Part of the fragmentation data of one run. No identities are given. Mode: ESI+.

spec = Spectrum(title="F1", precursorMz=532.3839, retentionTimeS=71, masses=np.array([184.074, 277.214, 403.232, 473.207, 502.332, 515.358, 520.340, 532.384]), heights=np.array([100, 2, 4, 3, 4, 11, 33, 34]))

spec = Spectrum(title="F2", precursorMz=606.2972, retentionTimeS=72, masses=np.array([146.981, 361.276, 383.260, 385.272, 407.256, 507.250, 531.244, 547.223, 566.320, 590.322, 606.294]), heights=np.array([2, 2, 4, 7, 10, 24, 50, 15, 54, 100, 69]))

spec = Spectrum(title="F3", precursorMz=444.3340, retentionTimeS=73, masses=np.array([57.074, 89.062, 121.061, 133.085, 159.122, 163.112, 165.091, 177.110, 184.070, 209.118, 233.187, 253.144, 271.166, 277.212, 301.078, 301.140, 315.179, 321.236, 342.280, 426.346, 427.309, 444.334]), heights=np.array([6, 4, 6, 8, 3, 4, 18, 4, 3, 7, 4, 2, 2, 3, 4, 6, 69, 5, 8, 6, 100, 95]))

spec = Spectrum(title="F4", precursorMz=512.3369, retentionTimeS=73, masses=np.array([104.108, 166.063, 184.073, 185.076, 186.078, 258.108, 263.132, 283.176, 302.301, 315.183, 397.199, 419.232, 427.306, 444.334, 444.362, 478.322, 482.322, 482.396, 494.321, 496.329, 496.407, 512.332]), heights=np.array([5, 2, 38, 7, 5, 2, 3, 5, 2, 6, 3, 3, 8, 9, 2, 4, 12, 2, 4, 70, 3, 100]))

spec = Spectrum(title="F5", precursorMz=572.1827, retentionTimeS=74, masses=np.array([184.073, 185.076, 186.078, 212.238, 460.213, 462.214, 499.222, 512.333, 516.306, 552.339, 558.294, 569.344, 570.182, 570.344, 572.179]), heights=np.array([20, 8, 5, 5, 7, 3, 9, 3, 5, 7, 41, 7, 23, 100, 44]))

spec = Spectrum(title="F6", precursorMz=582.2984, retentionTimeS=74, masses=np.array([162.955, 184.074, 185.076, 186.079, 212.238, 343.197, 350.249, 460.214, 462.214, 499.224, 523.220, 526.257, 552.337, 558.298, 569.336, 570.184, 570.347, 572.183, 572.341, 572.434, 580.464, 582.296]), heights=np.array([5, 2, 1, 1, 2, 1, 1, 3, 2, 2, 23, 1, 2, 9, 2, 6, 28, 28, 2, 1, 1, 100]))

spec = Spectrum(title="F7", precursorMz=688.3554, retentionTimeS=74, masses=np.array([184.074, 343.194, 494.325, 523.222, 526.262, 558.297, 570.182, 570.344, 572.177, 582.295, 688.346]), heights=np.array([5, 2, 26, 26, 2, 6, 4, 15, 13, 100, 6]))

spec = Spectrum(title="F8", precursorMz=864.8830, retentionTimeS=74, masses=np.array([59.064, 184.072, 476.310, 476.321, 494.325, 499.222, 516.310, 520.334, 523.222, 558.286, 558.309, 570.180, 570.347, 572.181, 582.295, 582.371, 616.184, 688.278, 688.353, 864.881]), heights=np.array([11, 6, 3, 2, 53, 2, 2, 3, 22, 2, 5, 6, 20, 11, 100, 3, 2, 3, 7, 53]))

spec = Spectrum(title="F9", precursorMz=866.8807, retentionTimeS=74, masses=np.array([59.063, 184.073, 476.311, 494.326, 499.213, 520.347, 523.219, 542.355, 543.325, 558.296, 566.320, 570.186, 570.344, 570.380, 572.179, 582.292, 688.327, 688.351, 688.366, 864.880, 865.355, 866.878]), heights=np.array([20, 4, 3, 56, 3, 3, 31, 2, 3, 7, 2, 8, 23, 4, 17, 100, 4, 5, 3, 91, 4, 100]))

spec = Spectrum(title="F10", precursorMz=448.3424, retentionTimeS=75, masses=np.array([60.084, 79.057, 85.030, 98.985, 135.118, 144.100, 147.117, 157.048, 175.149, 235.244, 245.224, 263.238, 268.263, 299.259, 329.318, 353.021, 355.284, 373.300, 430.886, 448.341]), heights=np.array([1, 1, 3, 1, 1, 1, 1, 1, 1, 1, 1, 1, 35, 4, 16, 1, 22, 2, 2, 100]))

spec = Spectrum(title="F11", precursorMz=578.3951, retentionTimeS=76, masses=np.array([146.981, 184.073, 337.274, 483.249, 502.329, 520.340, 542.322, 578.392]), heights=np.array([2, 39, 9, 25, 3, 100, 59, 10]))

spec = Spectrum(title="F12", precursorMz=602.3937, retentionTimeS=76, masses=np.array([184.073, 483.247, 520.340, 526.328, 542.323, 544.339, 602.391]), heights=np.array([26, 2, 24, 4, 6, 100, 8]))

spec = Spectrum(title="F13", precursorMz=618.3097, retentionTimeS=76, masses=np.array([184.073, 502.257, 520.340, 526.332, 542.324, 544.340, 558.287, 559.170, 602.325, 602.395, 618.308]), heights=np.array([19, 2, 8, 6, 2, 100, 5, 7, 2, 6, 42]))

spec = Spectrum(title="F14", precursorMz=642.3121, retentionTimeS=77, masses=np.array([104.107, 319.196, 343.195, 473.201, 479.187, 500.151, 502.255, 520.337, 526.261, 526.326, 544.339, 558.169, 558.288, 559.166, 582.288, 602.396, 618.181, 618.307, 642.309]), heights=np.array([2, 3, 7, 2, 3, 3, 4, 4, 4, 3, 50, 3, 8, 18, 18, 4, 100, 39, 75]))

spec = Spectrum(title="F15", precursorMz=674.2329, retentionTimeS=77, masses=np.array([343.193, 479.185, 526.262, 544.342, 557.164, 559.168, 582.287, 614.179, 616.176, 618.182, 618.309, 642.309, 674.230]), heights=np.array([5, 2, 2, 9, 3, 4, 8, 21, 100, 20, 9, 33, 26]))

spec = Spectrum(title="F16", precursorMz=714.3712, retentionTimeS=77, masses=np.array([184.073, 502.328, 520.340, 557.163, 614.181, 616.178, 618.183, 642.306, 672.142, 674.227, 714.368]), heights=np.array([19, 3, 100, 3, 8, 40, 4, 5, 2, 7, 18]))

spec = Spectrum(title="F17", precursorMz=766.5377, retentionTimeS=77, masses=np.array([177.112, 184.073, 291.230, 520.341, 526.329, 544.340, 616.173, 738.370, 749.501, 766.531]), heights=np.array([1, 5, 2, 5, 4, 60, 1, 8, 10, 100]))

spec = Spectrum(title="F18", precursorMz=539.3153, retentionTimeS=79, masses=np.array([104.108, 184.073, 240.099, 319.194, 337.273, 424.342, 455.187, 473.199, 499.216, 502.331, 539.312]), heights=np.array([4, 2, 5, 5, 5, 100, 2, 6, 2, 11, 6]))

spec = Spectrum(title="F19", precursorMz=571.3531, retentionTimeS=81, masses=np.array([184.072, 383.256, 507.247, 544.340, 566.321, 571.353]), heights=np.array([5, 2, 81, 2, 100, 14]))

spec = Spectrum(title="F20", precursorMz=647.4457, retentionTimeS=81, masses=np.array([104.106, 184.071, 507.247, 534.346, 534.361, 544.345, 547.356, 553.349, 566.322, 571.187, 571.355, 603.525, 605.020, 605.359, 605.427, 647.439]), heights=np.array([13, 3, 46, 1, 1, 5, 6, 3, 64, 2, 18, 2, 2, 2, 32, 100]))

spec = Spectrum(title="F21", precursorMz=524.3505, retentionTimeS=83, masses=np.array([87.099, 104.108, 105.108, 106.113, 146.004, 164.009, 184.072, 185.076, 186.080, 187.078, 330.321, 361.274, 481.235, 481.262, 504.329, 506.343, 524.351]), heights=np.array([1, 5, 1, 1, 1, 7, 15, 13, 15, 4, 3, 3, 22, 3, 3, 7, 100]))

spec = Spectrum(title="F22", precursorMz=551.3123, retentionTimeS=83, masses=np.array([104.107, 184.073, 185.077, 186.079, 187.082, 240.101, 337.275, 343.196, 383.252, 401.272, 463.221, 479.182, 481.236, 492.277, 502.256, 502.332, 506.338, 522.687, 524.277, 524.352, 526.326, 551.310]), heights=np.array([12, 10, 7, 8, 3, 4, 3, 7, 5, 3, 5, 7, 34, 6, 3, 9, 3, 4, 43, 100, 11, 4]))

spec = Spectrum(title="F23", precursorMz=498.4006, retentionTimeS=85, masses=np.array([86.099, 89.058, 133.086, 183.172, 184.072, 185.076, 186.078, 270.244, 327.204, 390.980, 480.353, 481.360, 481.374, 498.403]), heights=np.array([4, 3, 3, 3, 90, 47, 37, 100, 11, 3, 4, 2, 10, 42]))

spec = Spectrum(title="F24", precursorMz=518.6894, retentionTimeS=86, masses=np.array([146.980, 184.073, 185.077, 186.077, 270.244, 313.274, 327.205, 455.185, 459.248, 473.198, 480.324, 481.370, 490.329, 498.345, 498.401, 508.339]), heights=np.array([12, 39, 2, 3, 8, 11, 4, 4, 26, 2, 2, 3, 7, 28, 9, 100]))

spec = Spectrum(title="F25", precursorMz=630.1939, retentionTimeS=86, masses=np.array([184.073, 502.330, 518.326, 520.341, 578.392, 630.193]), heights=np.array([15, 8, 2, 100, 5, 22]))

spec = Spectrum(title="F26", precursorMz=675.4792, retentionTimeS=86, masses=np.array([502.329, 520.340, 557.165, 558.165, 571.180, 614.181, 615.185, 616.178, 617.181, 630.192, 653.322, 655.383, 675.483]), heights=np.array([3, 50, 3, 4, 3, 7, 17, 8, 100, 21, 2, 96, 15]))

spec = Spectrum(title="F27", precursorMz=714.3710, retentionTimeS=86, masses=np.array([184.073, 502.329, 520.340, 615.184, 616.175, 617.182, 655.383, 675.230, 714.369]), heights=np.array([6, 5, 100, 3, 2, 18, 8, 6, 15]))

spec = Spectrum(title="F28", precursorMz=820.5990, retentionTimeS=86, masses=np.array([184.073, 502.329, 520.341, 617.184, 635.388, 655.385, 672.129, 714.372, 820.605]), heights=np.array([9, 7, 100, 7, 3, 3, 3, 11, 33]))

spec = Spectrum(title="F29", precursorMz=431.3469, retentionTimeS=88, masses=np.array([59.062, 116.966, 116.975, 147.078, 149.060, 163.112, 181.086, 195.036, 203.146, 219.174, 237.082, 237.109, 237.149, 237.800, 310.182, 310.240, 310.270, 431.350]), heights=np.array([43, 5, 2, 3, 15, 8, 100, 66, 2, 7, 77, 2, 51, 2, 2, 28, 2, 20]))

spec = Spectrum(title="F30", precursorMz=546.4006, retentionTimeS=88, masses=np.array([89.061, 133.087, 165.091, 177.112, 184.074, 247.206, 291.232, 335.260, 403.234, 496.343, 528.341, 529.375, 544.655]), heights=np.array([2, 3, 2, 3, 100, 4, 8, 3, 11, 8, 7, 43, 2]))

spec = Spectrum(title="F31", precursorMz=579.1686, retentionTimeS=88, masses=np.array([165.092, 177.111, 184.073, 185.074, 247.206, 291.233, 315.183, 335.262, 403.233, 415.140, 503.331, 520.340, 521.300, 521.344, 523.106, 528.341, 529.374, 546.358, 546.400, 579.164]), heights=np.array([2, 2, 96, 3, 9, 9, 3, 2, 10, 2, 3, 20, 2, 90, 4, 8, 39, 100, 57, 9]))

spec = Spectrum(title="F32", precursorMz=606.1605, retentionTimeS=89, masses=np.array([184.073, 185.076, 217.018, 218.022, 288.244, 291.230, 403.233, 496.194, 503.330, 520.342, 521.344, 523.107, 528.344, 529.375, 546.354, 546.400, 548.360, 579.174, 579.400, 606.161]), heights=np.array([20, 3, 3, 2, 2, 5, 3, 3, 6, 21, 100, 7, 6, 18, 46, 30, 5, 7, 7, 48]))

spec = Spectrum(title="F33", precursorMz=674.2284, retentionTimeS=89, masses=np.array([557.164, 611.357, 614.183, 616.178, 674.230]), heights=np.array([5, 20, 18, 100, 25]))

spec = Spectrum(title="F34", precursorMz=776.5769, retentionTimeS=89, masses=np.array([177.112, 557.165, 591.359, 611.357, 614.180, 616.178, 674.230, 776.575]), heights=np.array([2, 5, 12, 2, 13, 77, 14, 100]))

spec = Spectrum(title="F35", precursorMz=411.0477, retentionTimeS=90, masses=np.array([217.018, 240.233, 286.239, 286.316, 411.047]), heights=np.array([100, 79, 19, 3, 13]))

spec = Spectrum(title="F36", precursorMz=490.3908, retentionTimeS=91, masses=np.array([247.205, 251.203, 263.238, 306.280, 315.180, 336.220, 337.273, 441.321, 458.351, 460.283, 478.201, 478.291, 490.387]), heights=np.array([2, 6, 2, 4, 13, 2, 51, 28, 22, 16, 2, 100, 6]))

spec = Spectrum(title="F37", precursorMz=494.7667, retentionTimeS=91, masses=np.array([251.199, 282.276, 300.291, 301.294, 306.278, 315.180, 337.276, 441.323, 458.350, 460.281, 473.359, 478.293, 478.337, 490.393]), heights=np.array([4, 2, 100, 5, 2, 3, 17, 10, 10, 7, 2, 31, 3, 3]))

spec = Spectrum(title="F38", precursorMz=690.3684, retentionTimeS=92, masses=np.array([184.074, 478.329, 496.341, 503.307, 570.356, 608.314, 630.195, 671.493, 688.523, 690.370]), heights=np.array([26, 3, 84, 21, 13, 6, 7, 3, 100, 15]))

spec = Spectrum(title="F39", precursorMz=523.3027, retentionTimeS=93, masses=np.array([184.074, 185.076, 300.290, 329.326, 341.268, 400.306, 400.342, 463.304, 505.347, 523.304]), heights=np.array([32, 11, 10, 3, 3, 2, 80, 100, 4, 36]))

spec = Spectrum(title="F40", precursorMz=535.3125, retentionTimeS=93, masses=np.array([104.106, 162.955, 184.073, 185.078, 300.291, 328.326, 329.327, 341.269, 399.083, 400.343, 463.304, 475.229, 476.227, 505.337, 523.304, 523.357]), heights=np.array([3, 5, 48, 13, 9, 2, 10, 6, 2, 68, 100, 3, 21, 4, 73, 77]))

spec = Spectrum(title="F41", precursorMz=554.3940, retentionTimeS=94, masses=np.array([184.073, 463.302, 478.328, 496.341, 523.358, 535.300, 551.356, 554.394]), heights=np.array([21, 2, 6, 100, 2, 6, 17, 9]))

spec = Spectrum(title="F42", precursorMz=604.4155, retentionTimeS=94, masses=np.array([184.073, 387.293, 409.275, 478.329, 496.339, 528.344, 533.263, 546.357, 551.354, 554.380, 554.401, 575.406, 592.338, 592.432]), heights=np.array([11, 4, 5, 5, 50, 4, 51, 53, 2, 2, 3, 3, 100, 4]))

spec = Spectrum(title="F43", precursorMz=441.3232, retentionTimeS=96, masses=np.array([165.090, 177.113, 209.120, 247.206, 271.155, 291.234, 315.182, 397.296, 414.322, 441.319]), heights=np.array([7, 2, 7, 5, 92, 6, 6, 100, 41, 9]))

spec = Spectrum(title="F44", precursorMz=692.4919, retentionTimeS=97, masses=np.array([177.111, 184.074, 185.076, 415.256, 459.250, 480.336, 496.341, 497.344, 498.347, 518.323, 583.440, 589.179, 600.318, 600.466, 632.172, 675.469, 692.492]), heights=np.array([2, 8, 3, 20, 4, 5, 11, 37, 100, 6, 3, 3, 5, 96, 5, 7, 46]))

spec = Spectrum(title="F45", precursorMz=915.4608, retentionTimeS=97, masses=np.array([184.074, 282.281, 479.333, 480.339, 496.344, 497.345, 498.149, 498.347, 518.328, 519.326, 542.138, 570.174, 570.348, 589.183, 600.463, 614.156, 616.177, 632.175, 675.469, 692.377, 692.493, 915.462]), heights=np.array([3, 3, 2, 4, 8, 25, 3, 70, 2, 2, 4, 7, 2, 2, 13, 8, 66, 29, 4, 14, 33, 100]))

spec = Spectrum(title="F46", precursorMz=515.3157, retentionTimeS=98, masses=np.array([104.108, 125.000, 166.063, 184.074, 258.112, 313.276, 419.258, 478.259, 478.330, 496.340, 515.315]), heights=np.array([6, 2, 6, 100, 2, 19, 4, 2, 26, 11, 4]))

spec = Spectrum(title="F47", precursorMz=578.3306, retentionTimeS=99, masses=np.array([104.108, 177.112, 184.073, 371.229, 497.340, 498.348, 515.315, 519.266, 520.343, 539.419, 546.354, 556.442, 578.331]), heights=np.array([4, 3, 4, 37, 6, 31, 7, 2, 12, 7, 11, 100, 49]))

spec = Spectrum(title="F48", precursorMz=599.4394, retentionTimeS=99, masses=np.array([104.108, 300.292, 419.187, 449.199, 475.215, 478.260, 515.314, 534.288, 578.341, 594.309, 599.441]), heights=np.array([18, 3, 2, 3, 2, 6, 3, 6, 2, 50, 100]))

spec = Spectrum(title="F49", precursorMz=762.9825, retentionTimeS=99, masses=np.array([104.108, 300.291, 475.220, 478.330, 496.342, 515.311, 534.285, 594.308, 599.439, 762.981]), heights=np.array([5, 3, 2, 2, 3, 14, 4, 18, 100, 13]))

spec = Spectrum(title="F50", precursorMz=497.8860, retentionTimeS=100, masses=np.array([86.098, 104.108, 105.111, 125.000, 166.062, 184.074, 185.077, 186.078, 270.244, 282.282, 313.275, 314.278, 393.241, 420.259, 436.282, 454.294, 479.333, 480.336, 495.778]), heights=np.array([5, 21, 7, 4, 2, 100, 32, 8, 9, 2, 28, 5, 2, 2, 8, 29, 35, 9, 3]))

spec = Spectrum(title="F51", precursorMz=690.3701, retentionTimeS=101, masses=np.array([184.074, 478.331, 496.341, 570.357, 690.371]), heights=np.array([8, 5, 100, 12, 16]))

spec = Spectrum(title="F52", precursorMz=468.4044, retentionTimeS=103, masses=np.array([89.061, 133.087, 177.113, 195.123, 239.149, 283.177, 426.360, 427.363, 451.364]), heights=np.array([11, 11, 12, 3, 2, 100, 25, 23, 28]))

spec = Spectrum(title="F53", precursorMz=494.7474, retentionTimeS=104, masses=np.array([177.113, 195.123, 239.149, 282.283, 283.177, 300.292, 426.362, 427.365, 451.364, 468.390]), heights=np.array([5, 2, 2, 3, 89, 54, 13, 13, 23, 100]))

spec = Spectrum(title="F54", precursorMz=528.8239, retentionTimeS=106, masses=np.array([166.063, 184.074, 258.111, 339.290, 445.274, 469.292, 504.346, 522.357]), heights=np.array([3, 100, 2, 11, 5, 3, 25, 38]))

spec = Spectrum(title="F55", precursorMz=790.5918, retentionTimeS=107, masses=np.array([133.087, 177.113, 184.074, 504.345, 522.357, 580.408, 591.360, 773.556, 788.092, 790.590]), heights=np.array([1, 2, 5, 4, 39, 2, 12, 1, 1, 100]))

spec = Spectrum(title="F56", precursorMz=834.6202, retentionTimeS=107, masses=np.array([177.112, 522.356, 544.339, 591.361, 635.383, 790.590, 834.616]), heights=np.array([3, 3, 2, 9, 10, 72, 100]))

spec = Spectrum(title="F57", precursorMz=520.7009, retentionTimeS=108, masses=np.array([184.074, 429.321, 492.346, 502.336, 504.346, 510.357]), heights=np.array([79, 6, 7, 2, 12, 100]))

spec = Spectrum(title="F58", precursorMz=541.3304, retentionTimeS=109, masses=np.array([104.108, 184.073, 185.076, 321.205, 339.288, 429.318, 445.213, 445.270, 457.205, 461.261, 475.213, 492.346, 502.329, 504.272, 504.347, 510.355, 520.341, 523.361]), heights=np.array([9, 50, 3, 2, 3, 6, 2, 2, 5, 4, 7, 4, 4, 4, 24, 100, 63, 6]))

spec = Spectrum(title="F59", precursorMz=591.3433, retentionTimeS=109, masses=np.array([59.064, 184.074, 240.102, 321.217, 339.226, 339.287, 429.314, 475.215, 492.354, 501.231, 502.333, 504.296, 504.343, 504.366, 510.356, 520.341, 523.366, 541.371, 541.445, 560.305, 581.191, 591.343]), heights=np.array([6, 16, 5, 2, 4, 3, 2, 8, 2, 5, 6, 4, 20, 6, 51, 36, 5, 100, 3, 8, 3, 28]))

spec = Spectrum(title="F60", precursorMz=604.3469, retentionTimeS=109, masses=np.array([104.107, 240.270, 378.279, 488.249, 488.298, 490.243, 510.363, 520.338, 541.370, 544.337, 546.352, 587.412, 591.346, 600.213, 600.330, 604.347]), heights=np.array([3, 10, 3, 6, 3, 7, 3, 3, 6, 6, 6, 3, 4, 100, 2, 38]))

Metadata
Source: Mus musculus
Material: plasma
Method: QTOF positive mode
Time: 10.4 months of age
Treatment: control diet (maternal)
Project: Metabolomics Workbench ST000779 - GNPS - Lipidomics pilot project for mice exposure to bisphenol A and high fat diets
Tags: Metabolomics Workbench, ST000779, MS analysis
Accession: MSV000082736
